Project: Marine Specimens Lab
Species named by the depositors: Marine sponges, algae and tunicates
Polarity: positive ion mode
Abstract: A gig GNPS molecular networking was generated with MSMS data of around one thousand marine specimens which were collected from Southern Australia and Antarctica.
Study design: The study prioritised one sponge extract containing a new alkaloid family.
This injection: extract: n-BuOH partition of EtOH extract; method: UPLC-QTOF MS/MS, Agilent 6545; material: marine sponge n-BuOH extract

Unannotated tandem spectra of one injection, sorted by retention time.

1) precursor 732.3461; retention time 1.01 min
70.066 65
71.072 22
120.080 25
167.093 999
168.096 105
189.104 47
195.077 41
264.144 114
265.149 30
282.155 40
295.143 31
304.126 24
360.180 43
379.185 20
420.199 136
421.205 38
451.201 25
715.336 29

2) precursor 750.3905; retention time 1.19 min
70.066 345
100.091 68
107.050 126
140.086 72
144.101 65
186.125 147
189.104 129
267.148 56
283.179 384
284.173 111
300.207 85
368.228 89
379.210 99
393.219 122
394.238 61
396.236 59
411.234 85
456.254 152
706.356 77
733.395 79
734.359 129
750.395 999

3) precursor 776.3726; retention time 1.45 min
70.067 366
115.086 180
140.086 221
148.052 503
167.080 126
168.111 342
211.118 259
267.123 999
268.124 292
285.132 230
285.150 190
295.118 714
296.120 300
304.125 149
355.175 194
356.172 146
401.175 119
401.200 123
712.310 170
758.356 360
759.361 294
776.365 325

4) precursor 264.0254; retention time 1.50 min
57.057 117
81.059 72
94.065 56
115.054 217
117.059 56
128.051 69
129.058 999
130.060 69
141.057 48
143.072 229
144.077 87
154.063 53
155.063 298
169.077 395
170.085 929
171.087 104
183.093 45
207.977 527
208.977 42
209.974 677
220.982 47
223.988 67

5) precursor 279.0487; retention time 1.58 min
57.055 184
129.055 186
144.074 85
155.071 102
169.077 76
170.082 984
171.087 191
185.102 87
207.974 815
208.976 92
209.972 999
210.973 159
220.983 126
221.988 190
222.980 170
223.985 163
248.996 199
250.997 201
263.012 150
264.020 240
265.009 138
266.022 384

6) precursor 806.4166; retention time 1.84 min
70.066 256
107.051 61
120.082 75
140.081 69
156.110 47
190.085 93
194.091 52
195.075 49
259.105 48
304.123 72
311.209 127
687.323 52
697.307 62
698.305 59
704.343 62
714.333 67
715.328 89
716.314 51
732.342 999
733.345 592
734.361 159
806.414 610

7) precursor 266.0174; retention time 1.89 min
117.059 146
130.067 999
131.070 84
143.073 135
144.083 22
158.060 53
158.098 131
159.069 28
209.974 26

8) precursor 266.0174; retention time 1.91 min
77.037 21
117.056 128
118.062 25
128.048 20
130.065 999
131.068 101
143.073 99
158.061 36
158.094 219
159.098 27
209.971 68

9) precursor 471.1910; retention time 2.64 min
225.000 54
229.991 59
247.075 999
248.083 199
249.077 36
283.039 104
427.233 66
456.310 74

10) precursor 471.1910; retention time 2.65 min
85.022 35
93.018 68
107.040 44
143.032 116
247.075 999
248.073 127
258.017 94
263.045 112
454.134 50
455.240 32

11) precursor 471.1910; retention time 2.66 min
56.010 80
67.011 25
73.038 44
117.022 26
126.012 72
134.008 24
138.042 35
151.035 59
158.921 31
161.078 34
181.033 32
203.125 133
247.075 999
248.078 94
283.961 26

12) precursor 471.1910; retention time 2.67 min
69.027 56
91.009 43
102.005 27
104.056 54
137.968 29
146.988 38
147.024 68
151.033 27
151.064 28
152.011 73
152.036 21
247.077 999
248.076 273
248.108 36
270.067 24
271.062 23
273.102 92
275.130 55
278.119 57
292.101 52
329.137 26
456.310 21

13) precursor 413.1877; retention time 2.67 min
55.015 339
67.012 662
69.026 767
81.024 349
93.022 804
95.039 549
105.020 818
107.037 399
132.006 350
140.956 636
166.972 599
170.021 504
178.973 536
182.016 421
183.028 373
190.972 490
195.025 593
204.988 584
209.041 673
210.050 571
245.018 999
259.034 419

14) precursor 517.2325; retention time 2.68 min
71.009 87
107.037 102
121.049 65
147.058 70
153.066 160
173.041 117
175.012 63
207.097 64
234.057 73
244.996 77
247.073 999
248.084 107
250.074 111
293.070 117
329.116 87
347.132 914
347.321 74
348.134 236
349.133 84
359.165 116
427.089 62
473.164 83

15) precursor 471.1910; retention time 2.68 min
56.008 39
58.027 55
86.984 70
95.001 41
102.008 55
107.032 70
109.053 81
134.991 49
157.050 42
177.077 42
194.013 33
205.069 60
217.064 46
233.026 42
243.040 41
247.075 999
248.076 146
258.043 34
276.986 50
284.030 37
435.118 34
455.143 37

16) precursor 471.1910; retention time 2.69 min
56.049 189
83.083 74
84.959 79
85.065 65
92.057 92
96.033 180
97.073 92
101.055 51
138.135 71
148.124 266
149.132 67
151.119 78
160.119 107
166.076 62
199.143 104
206.153 139
243.205 107
247.130 999
249.310 60
314.137 73
416.275 122
471.189 159

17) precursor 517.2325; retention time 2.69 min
60.042 61
97.044 88
104.110 147
112.047 146
112.109 58
148.058 89
159.110 93
201.109 68
203.129 61
206.106 142
221.129 97
247.127 884
248.135 217
293.119 113
319.119 132
319.182 130
333.201 87
347.184 665
348.183 297
352.100 72
426.110 160
517.233 999

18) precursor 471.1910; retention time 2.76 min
70.019 196
71.007 63
84.043 426
97.019 185
104.055 61
121.014 223
131.035 206
133.030 128
144.005 139
147.067 225
173.001 145
180.041 143
201.055 135
233.058 160
247.081 999
248.078 273
250.057 49
251.984 251
379.266 175
401.992 103
456.288 48

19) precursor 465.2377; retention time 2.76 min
70.022 264
91.010 436
93.024 481
95.996 238
99.991 240
105.022 359
107.002 282
111.993 244
131.039 284
138.004 965
141.019 392
145.048 372
155.035 851
157.050 391
162.998 265
163.982 999
164.016 471
169.050 465
181.046 269
184.016 245
223.093 407
251.089 409

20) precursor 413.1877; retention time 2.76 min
79.009 354
81.025 669
93.023 982
95.041 552
97.019 328
99.032 340
107.036 646
119.039 478
121.053 486
166.972 514
168.971 537
170.023 557
181.010 428
182.018 459
190.974 364
195.028 375
196.036 349
204.988 571
209.041 389
210.048 999
245.018 916
247.017 574

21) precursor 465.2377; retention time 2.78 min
70.065 453
79.053 679
91.054 496
93.071 666
95.087 639
96.044 680
126.020 852
133.068 452
138.054 999
143.085 892
155.087 898
157.100 872
158.105 515
164.035 811
181.103 607
183.080 577
183.115 769
185.128 536
192.072 493
195.082 556
211.111 516
223.112 549

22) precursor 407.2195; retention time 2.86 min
71.089 311
79.054 100
95.084 65
105.071 131
159.097 86
172.090 48
176.114 78
210.131 100
220.121 58
222.168 62
223.138 75
233.111 999
233.249 22
234.132 129
237.099 63
284.118 75
317.207 65
389.200 27

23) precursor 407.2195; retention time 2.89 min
71.083 401
79.050 287
83.046 260
95.084 174
107.061 152
107.079 234
119.082 226
121.022 370
122.054 428
126.097 413
135.074 636
173.132 254
182.107 148
193.019 159
195.112 217
199.023 805
213.162 160
223.141 153
233.115 999
240.067 252
271.169 163
344.290 175

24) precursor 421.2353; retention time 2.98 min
56.994 67
93.021 159
105.017 128
109.051 120
125.045 110
131.033 204
155.032 79
247.076 999
248.085 135
249.070 61
290.070 90
303.140 161
348.184 136
403.171 260

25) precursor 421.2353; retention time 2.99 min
89.016 68
159.050 128
223.085 81
247.074 999
248.071 152
248.092 172
249.079 133
303.962 50
376.217 50

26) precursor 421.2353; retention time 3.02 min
57.028 39
83.007 128
85.018 61
111.030 383
147.064 154
163.055 211
185.072 64
209.067 79
247.075 999
248.075 117
301.087 30

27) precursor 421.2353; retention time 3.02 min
57.032 71
72.048 104
106.022 52
131.039 128
157.045 149
159.061 75
176.020 90
185.071 46
215.090 41
229.126 38
247.076 999
248.081 308
293.124 74
302.135 59
303.137 34
403.183 32

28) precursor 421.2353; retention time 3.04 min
55.013 123
57.030 102
68.952 138
97.018 68
111.070 125
119.036 222
123.030 169
135.064 135
141.011 155
149.043 112
156.020 173
159.062 80
163.042 263
201.103 156
209.071 95
228.075 204
233.059 158
247.073 999
248.080 221
264.032 81
376.204 50
404.171 48

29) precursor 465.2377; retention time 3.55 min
55.054 476
57.070 495
70.066 378
89.058 652
93.068 454
100.039 826
104.105 451
105.070 527
107.050 710
107.084 439
126.020 999
138.055 707
143.083 560
149.095 414
154.050 574
169.097 417
171.113 412
184.074 388
188.080 368
191.082 423
195.117 419
197.096 369

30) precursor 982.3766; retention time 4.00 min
132.102 26
137.096 22
152.982 26
165.097 27
181.083 28
189.108 22
249.145 36
312.110 27
389.226 24
426.101 26
444.109 22
462.121 118
463.137 41
502.157 25
518.150 679
519.156 299
520.163 80
536.154 61
701.134 23
964.366 92
964.433 22
982.382 999

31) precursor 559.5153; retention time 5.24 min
57.069 52
103.136 23
119.082 22
132.101 14
139.074 9
158.965 15
160.122 24
218.186 40
257.224 12
297.282 11
457.291 33
473.268 14
515.411 17
559.514 999

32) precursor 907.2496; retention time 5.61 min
73.046 355
87.043 170
147.066 362
148.070 154
207.031 272
221.084 999
222.083 140
223.079 256
281.048 409
283.054 150
341.019 463
342.016 397
342.038 165
343.016 310
355.068 788
356.068 642
357.071 177
416.036 142
417.029 177
429.091 304
430.094 219
431.087 163

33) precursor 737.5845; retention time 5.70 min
57.031 89
59.048 185
59.073 55
82.034 54
85.097 54
87.046 65
96.076 56
102.091 41
117.092 40
233.170 10
270.213 50
467.339 67
516.307 61
557.088 32
607.302 39
735.284 8
737.585 999
